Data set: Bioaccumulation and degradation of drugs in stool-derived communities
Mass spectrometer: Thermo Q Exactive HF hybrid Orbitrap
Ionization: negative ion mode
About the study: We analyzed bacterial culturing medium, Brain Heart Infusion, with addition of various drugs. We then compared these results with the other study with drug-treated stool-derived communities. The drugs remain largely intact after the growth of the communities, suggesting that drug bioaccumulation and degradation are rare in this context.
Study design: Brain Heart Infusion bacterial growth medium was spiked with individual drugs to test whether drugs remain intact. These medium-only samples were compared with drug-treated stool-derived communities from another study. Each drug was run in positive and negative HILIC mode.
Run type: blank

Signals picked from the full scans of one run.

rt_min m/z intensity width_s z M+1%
0.34 257.819 1.8e5 2 - -
0.34 255.822 1.7e5 2 - -
0.34 116.920 1.7e5 3 - -
0.34 144.943 1.6e5 49 - -
0.34 189.931 1.6e5 2 - -
0.34 233.930 1.5e5 3 - -
0.34 265.851 1.5e5 1 - -
0.34 163.897 1.4e5 1 - -
0.34 221.903 1.3e5 2 - -
0.34 114.933 1.3e5 2 - -
0.34 188.941 1.2e5 1 - -
0.34 118.923 1.0e5 1 - -
0.34 390.871 9.9e4 1 - -
0.34 275.880 8.8e4 1 - -
0.34 113.925 8.6e4 3 - -
0.34 174.926 8.1e4 2 - -
0.34 307.856 7.5e4 2 - -
0.34 148.918 6.9e4 2 - -
0.34 118.926 6.9e4 1 - -
0.34 98.938 6.6e4 2 - -
0.34 186.933 6.5e4 2 - -
0.34 185.947 6.4e4 2 - -
0.34 360.881 5.9e4 1 - -
0.34 223.900 5.1e4 2 - -
0.34 315.833 4.9e4 2 - -
0.34 117.918 4.6e4 2 - -
0.34 171.931 4.6e4 1 - -
0.34 417.855 4.4e4 1 - -
0.34 311.843 4.2e4 1 - -
0.34 150.001 4.2e4 2 - -
0.34 225.061 4.0e4 2 - -
0.34 172.957 3.8e4 1 - -
0.34 145.930 3.3e4 2 - -
0.34 140.985 1.9e5 3 - -
0.34 349.868 1.7e5 2 - -
0.34 228.070 1.3e5 10 - -
0.34 137.024 1.0e5 4 - -
0.34 101.933 9.9e4 4 - -
0.34 145.923 9.8e4 3 - -
0.34 165.074 9.1e4 3 - -
0.34 130.115 6.8e4 3 - -
0.34 182.896 6.7e4 2 - -
0.34 112.989 5.7e4 2 - -
0.34 194.905 5.7e4 1 - -
0.34 235.909 5.5e4 2 - -
0.34 177.903 5.3e4 2 - -
0.34 334.864 4.9e4 2 - -
0.34 135.010 4.9e4 2 - -
0.34 317.830 4.6e4 1 - -
0.34 147.926 4.5e4 2 - -
0.34 135.044 4.3e4 2 - -
0.34 139.014 3.9e4 2 - -
0.34 118.040 3.8e4 2 - -
0.34 98.906 3.7e4 2 - -
0.34 230.882 3.5e4 1 - -
0.34 126.019 3.4e4 1 - -
0.34 109.029 3.3e4 2 - -
0.34 238.915 2.8e4 2 - -
0.34 68.984 2.7e4 2 - -
0.35 258.916 2.0e5 2 - -
0.35 180.899 1.8e5 2 - -
0.35 386.841 1.7e5 2 - -
0.35 113.008 1.3e5 2 - -
0.35 162.838 1.3e5 2 - -
0.35 340.836 9.9e4 2 - -
0.35 136.909 9.4e4 2 - -
0.35 114.019 8.1e4 4 - -
0.35 195.030 8.1e4 2 - -
0.35 276.018 7.2e4 2 - -
0.35 129.030 6.7e4 3 - -
0.35 124.040 5.7e4 3 - -
0.35 335.891 5.6e4 2 - -
0.35 164.836 4.9e4 2 - -
0.35 137.035 4.7e4 3 - -
0.35 191.928 4.6e4 2 - -
0.35 388.841 4.4e4 1 - -
0.35 89.004 4.0e4 1 - -
0.35 103.039 3.9e4 3 - -
0.35 215.051 3.7e4 2 - -
0.35 93.007 3.7e4 2 - -
0.35 106.040 3.3e4 2 - -
0.36 160.841 1.2e5 2 - -
0.36 149.002 5.8e4 3 - -
0.36 283.002 3.5e4 2 - -
0.36 172.097 3.4e4 2 - -
0.36 202.993 3.0e4 2 - -
0.37 655.423 8.2e4 2 - -
0.37 170.987 5.8e4 3 - -
0.37 244.985 5.2e4 3 - -
0.37 200.998 5.2e4 3 - -
0.37 189.018 4.9e4 2 - -
0.37 297.037 4.7e4 2 - -
0.37 345.018 4.6e4 2 - -
0.37 303.007 4.6e4 3 - -
0.37 307.020 4.0e4 2 - -
0.37 250.145 2.4e5 2 - -
0.37 194.988 1.4e5 81 - -
0.37 205.009 1.0e5 4 - -
0.37 353.025 9.0e4 3 - -
0.37 286.996 7.0e4 3 - -
0.37 187.018 6.0e4 3 - -
0.37 235.020 5.9e4 2 - -
0.37 385.031 5.9e4 3 - -
0.37 155.012 5.7e4 3 - -
0.37 179.056 5.5e4 3 - -
0.37 367.040 5.0e4 2 - -
0.37 345.038 4.9e4 2 - -
0.37 417.037 4.5e4 2 - -
0.37 255.007 4.4e4 2 - -
0.37 210.999 4.3e4 3 - -
0.37 399.027 4.1e4 3 - -
0.37 367.021 3.5e4 2 - -
0.38 583.387 2.0e5 3 1 31
0.38 130.992 1.9e5 5 - -
0.38 152.996 8.2e4 4 - -
0.38 285.017 7.1e4 3 - -
0.38 401.042 6.3e4 3 - -
0.38 415.022 5.7e4 3 - -
0.39 395.317 2.5e5 2 - -
0.39 223.134 1.5e5 2 - -
0.39 481.426 1.2e5 2 - -
0.39 142.050 9.2e4 4 - -
0.39 495.369 8.7e4 2 - -
0.39 91.019 7.0e4 4 - -
0.40 439.380 2.3e5 2 - -
0.40 411.312 2.3e5 2 - -
0.40 439.343 2.0e5 2 - -
0.40 381.265 1.8e5 2 - -
0.40 469.354 1.5e5 2 - -
0.40 395.244 1.4e5 2 - -
0.40 162.982 1.3e5 4 - -
0.40 96.959 8.6e4 4 - -
0.40 339.218 2.6e5 2 - -
0.40 339.145 2.2e5 2 - -
0.40 355.020 1.7e5 4 - -
0.40 335.034 1.2e5 6 - -
0.40 369.036 1.0e5 4 - -
0.41 447.224 2.7e5 3 - -
0.41 259.001 2.7e5 4 - -
0.41 415.234 2.7e5 3 - -
0.41 401.218 2.7e5 2 - -
0.41 253.108 2.6e5 2 - -
0.41 385.297 2.6e5 3 - -
0.41 195.102 2.5e5 2 - -
0.41 461.240 2.4e5 3 - -
0.41 311.151 2.4e5 2 - -
0.41 399.203 2.3e5 3 - -
0.41 383.244 2.3e5 2 - -
0.41 305.023 2.2e5 4 - -
0.41 397.260 2.1e5 2 - -
0.41 345.119 2.1e5 3 - -
0.41 153.055 2.1e5 2 - -
0.41 325.166 2.0e5 2 - -
0.41 429.213 2.0e5 3 - -
0.41 501.270 2.0e5 2 - -
0.41 461.204 2.0e5 3 - -
0.41 373.223 2.0e5 3 - -
0.41 459.224 1.9e5 3 - -
0.41 425.291 1.9e5 2 - -
0.41 339.182 1.9e5 2 - -
0.41 301.093 1.9e5 3 - -
0.41 475.219 1.9e5 3 - -
0.41 369.192 1.8e5 2 - -
0.41 399.239 1.8e5 3 - -
0.41 445.208 1.8e5 4 - -
0.41 403.234 1.8e5 3 - -
0.41 441.286 1.7e5 1 - -
0.41 323.014 1.7e5 6 - -
0.41 441.323 1.7e5 2 - -
0.41 399.167 1.7e5 2 - -
0.41 449.204 1.7e5 3 - -
0.41 355.140 1.7e5 2 - -
0.41 267.124 1.7e5 3 - -
0.41 413.182 1.7e5 4 - -
0.41 287.033 1.7e5 4 - -
0.41 505.266 1.6e5 3 - -
0.41 319.039 1.6e5 5 - -
0.41 337.030 1.6e5 5 - -
0.41 369.156 1.6e5 3 - -
0.41 383.208 1.6e5 2 - -
0.41 385.151 1.5e5 2 - -
0.41 429.250 1.5e5 2 - -
0.41 477.271 1.4e5 3 - -
0.41 489.234 1.4e5 2 - -
0.41 413.218 1.4e5 2 - -
0.41 473.276 1.4e5 2 - -
0.41 151.076 1.3e5 2 - -
0.41 427.270 1.3e5 2 - -
0.41 429.177 1.3e5 3 - -
0.41 365.024 1.2e5 5 - -
0.41 503.250 1.1e5 3 - -
0.41 471.224 1.0e5 2 - -
0.41 423.188 9.3e4 3 - -
0.42 477.235 2.7e5 2 - -
0.42 341.270 2.7e5 2 - -
0.42 359.135 2.6e5 3 - -
0.42 125.096 2.6e5 2 - -
0.42 241.072 2.6e5 2 - -
0.42 111.044 2.6e5 2 - -
0.42 329.124 2.6e5 3 - -
